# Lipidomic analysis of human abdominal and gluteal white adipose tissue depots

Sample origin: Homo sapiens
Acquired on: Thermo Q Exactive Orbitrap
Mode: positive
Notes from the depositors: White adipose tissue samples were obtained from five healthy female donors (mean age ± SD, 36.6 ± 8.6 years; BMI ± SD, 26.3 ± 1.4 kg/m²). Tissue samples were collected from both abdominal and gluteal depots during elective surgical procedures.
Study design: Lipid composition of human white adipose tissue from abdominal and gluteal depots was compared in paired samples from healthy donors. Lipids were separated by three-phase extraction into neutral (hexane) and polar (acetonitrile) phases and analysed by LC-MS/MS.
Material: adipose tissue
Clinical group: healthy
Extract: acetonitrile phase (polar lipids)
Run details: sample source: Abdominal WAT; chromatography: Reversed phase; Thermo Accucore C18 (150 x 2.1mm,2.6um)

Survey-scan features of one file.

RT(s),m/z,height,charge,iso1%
435,429.2613,6.2e4,-,-
435,345.2643,5.9e4,-,-
435,558.4737,4.8e4,-,-
435,657.5872,4.8e4,-,-
435,505.3522,4.3e4,-,-
437,420.4057,3.3e5,1,25
437,403.3789,1.1e5,-,-
437,391.8300,6.4e4,-,-
440,546.8326,6.7e4,-,-
440,760.8237,4.4e4,-,-
443,776.5802,1.1e5,-,-
443,642.5331,5.7e4,-,-
443,490.3762,5.2e4,-,-
443,482.8564,4.6e4,-,-
445,477.0978,4.7e4,-,-
445,325.2014,4.4e4,-,-
448,537.3144,4.0e5,-,-
448,583.3785,3.8e5,1,25
448,426.3223,1.7e5,2,51
448,774.5672,1.5e5,1,49
448,473.3613,8.0e4,-,-
448,478.8449,8.0e4,-,-
448,615.4886,5.8e4,-,-
448,409.2724,5.3e4,-,-
448,417.8039,5.1e4,-,-
448,389.9233,4.8e4,-,-
448,292.8640,4.6e4,-,-
448,532.8828,4.6e4,-,-
448,709.8263,4.5e4,-,-
451,851.6377,1.2e5,-,-
451,359.3528,9.5e4,-,-
451,376.3793,9.4e4,-,-
451,496.5101,5.5e4,-,-
451,381.3348,4.9e4,-,-
451,289.1799,4.4e4,-,-
451,267.1595,3.8e4,-,-
453,435.3270,2.6e5,-,-
453,408.9199,5.5e4,-,-
453,614.8197,4.4e4,-,-
456,915.7062,1.3e5,-,-
456,521.8504,7.2e4,-,-
456,252.2175,4.6e4,-,-
456,659.5150,4.3e4,-,-
459,431.3530,2.8e5,-,-
459,449.3580,1.9e5,-,-
459,427.3791,1.5e5,-,-
459,472.4378,1.1e5,-,-
459,444.4059,1.0e5,-,-
459,719.8554,5.7e4,-,-
459,613.5611,5.5e4,-,-
459,587.3359,5.1e4,-,-
459,281.2117,5.0e4,-,-
459,285.2986,4.8e4,-,-
459,628.4983,4.7e4,-,-
459,356.3893,4.7e4,-,-
459,287.2224,4.4e4,-,-
461,661.5293,1.8e5,-,-
461,352.3580,7.2e4,-,-
461,582.3808,7.1e4,-,-
461,561.3203,6.8e4,-,-
461,514.4098,6.3e4,-,-
461,340.9324,4.5e4,-,-
461,258.2070,4.4e4,-,-
461,342.3006,4.3e4,-,-
464,425.3639,1.8e5,1,30
464,556.3652,1.1e5,-,-
464,470.4214,1.1e5,-,-
464,307.1908,1.0e5,-,-
464,560.8732,5.8e4,-,-
464,454.8666,4.6e4,-,-
467,800.5816,1.1e5,-,-
467,802.5964,6.5e4,-,-
467,551.5046,4.2e4,-,-
469,414.4316,2.7e5,1,27
469,535.4009,1.6e5,-,-
469,374.8399,4.0e4,-,-
472,506.4219,2.5e5,1,29
472,499.3211,1.1e5,-,-
472,790.5600,8.4e4,-,-
472,505.3523,5.4e4,-,-
472,495.8352,5.1e4,-,-
475,461.3638,3.8e5,-,-
475,804.5551,1.7e5,-,-
477,317.1155,6.6e4,-,-
477,491.3759,4.7e4,-,-
480,452.2348,4.6e4,-,-
480,747.4635,4.6e4,-,-
480,791.5630,4.6e4,-,-
483,808.5139,2.4e5,-,-
483,805.5586,7.1e4,-,-
483,372.0666,6.9e4,-,-
483,644.4944,6.3e4,-,-
483,698.5943,5.6e4,-,-
483,687.5451,5.3e4,-,-
483,655.5719,4.5e4,-,-
483,251.1647,3.9e4,-,-
485,490.4026,1.8e5,-,-
485,854.5706,1.6e5,1,45
485,545.3826,1.1e5,-,-
485,778.5396,7.5e4,-,-
485,666.4533,5.6e4,-,-
485,261.0929,5.4e4,-,-
485,374.5793,5.2e4,-,-
485,439.8727,4.5e4,-,-
485,287.2418,4.2e4,-,-
485,369.2642,4.0e4,-,-
488,530.4424,2.2e5,1,34
488,568.4586,6.6e4,-,-
488,911.6601,5.7e4,-,-
488,514.3769,5.3e4,-,-
488,295.2125,4.5e4,-,-
491,907.5323,4.0e5,1,51
491,599.5049,3.9e5,-,-
491,881.5165,3.8e5,1,51
491,859.5345,3.5e5,-,-
491,625.5205,2.8e5,-,-
491,885.5506,2.7e5,1,53
491,903.5008,2.1e5,-,-
491,929.5142,2.0e5,1,52
491,686.1831,1.2e5,-,-
491,374.0637,6.7e4,-,-
491,558.4737,6.5e4,-,-
491,497.4250,5.4e4,-,-
491,315.2728,5.1e4,-,-
491,257.0999,4.9e4,-,-
493,562.5680,6.5e4,-,-
493,561.1109,4.8e4,-,-
499,467.3176,3.5e5,-,-
499,462.3624,2.5e5,-,-
499,490.3934,1.3e5,-,-
499,445.3357,1.2e5,-,-
499,497.3615,1.0e5,-,-
499,355.0703,8.0e4,-,-
499,475.3801,7.6e4,-,-
499,654.2483,7.2e4,-,-
499,558.4028,6.3e4,-,-
501,784.5144,1.7e5,-,-
501,571.4615,7.0e4,-,-
501,811.5305,5.2e4,-,-
501,453.3991,4.3e4,-,-
504,697.5266,4.9e5,1,37
504,546.4893,2.3e5,1,39
504,765.5145,7.4e4,-,-
504,526.8650,5.6e4,2,84
504,289.2743,5.2e4,-,-
504,838.7491,4.7e4,-,-
507,257.1372,6.6e4,-,-
507,776.5802,6.2e4,-,-
507,709.8259,4.5e4,-,-
509,569.3647,2.2e5,1,36
509,726.5052,7.7e4,-,-
509,651.3365,5.9e4,-,-
509,376.2705,5.6e4,-,-
509,328.3214,4.7e4,-,-
512,576.4668,3.9e5,1,34
512,569.3860,3.6e5,1,33
512,782.4962,2.0e5,-,-
512,585.3598,9.2e4,-,-
512,592.4614,8.4e4,-,-
512,453.3438,4.7e4,-,-
512,284.9106,4.4e4,-,-
515,564.4305,2.5e5,1,34
515,978.8352,2.2e5,-,-
515,601.5241,8.3e4,-,-
515,742.5395,8.2e4,-,-
515,411.1728,5.6e4,-,-
517,856.5867,8.0e4,-,-
517,823.7597,5.2e4,-,-
517,287.2417,4.2e4,-,-
520,752.5215,1.7e5,1,51
520,828.5527,1.1e5,-,-
520,659.2884,5.3e4,-,-
520,356.3893,5.2e4,-,-
520,340.9321,4.7e4,-,-
523,339.2895,1.5e5,-,-
523,490.8706,7.0e4,-,-
523,292.8639,5.1e4,-,-
523,305.9127,4.6e4,-,-
525,494.5671,1.9e5,1,39
525,792.5795,1.4e5,-,-
525,521.9929,7.1e4,-,-
525,628.4981,4.7e4,-,-
528,755.5591,2.4e5,-,-
528,810.5296,1.8e5,-,-
528,808.5146,8.1e4,-,-
528,527.9060,7.6e4,-,-
528,760.8234,4.5e4,-,-
531,698.5001,1.4e5,-,-
531,337.2358,6.1e4,-,-
531,424.2034,5.3e4,-,-
531,341.2693,4.9e4,-,-
533,742.5633,2.5e5,-,-
533,692.8362,7.3e4,-,-
533,613.5607,5.5e4,-,-
533,316.2851,4.0e4,-,-
536,481.4740,7.4e4,-,-
536,383.3315,4.6e4,-,-
539,677.5608,3.6e5,1,42
539,566.8900,2.2e5,-,-
539,802.5374,1.7e5,1,61
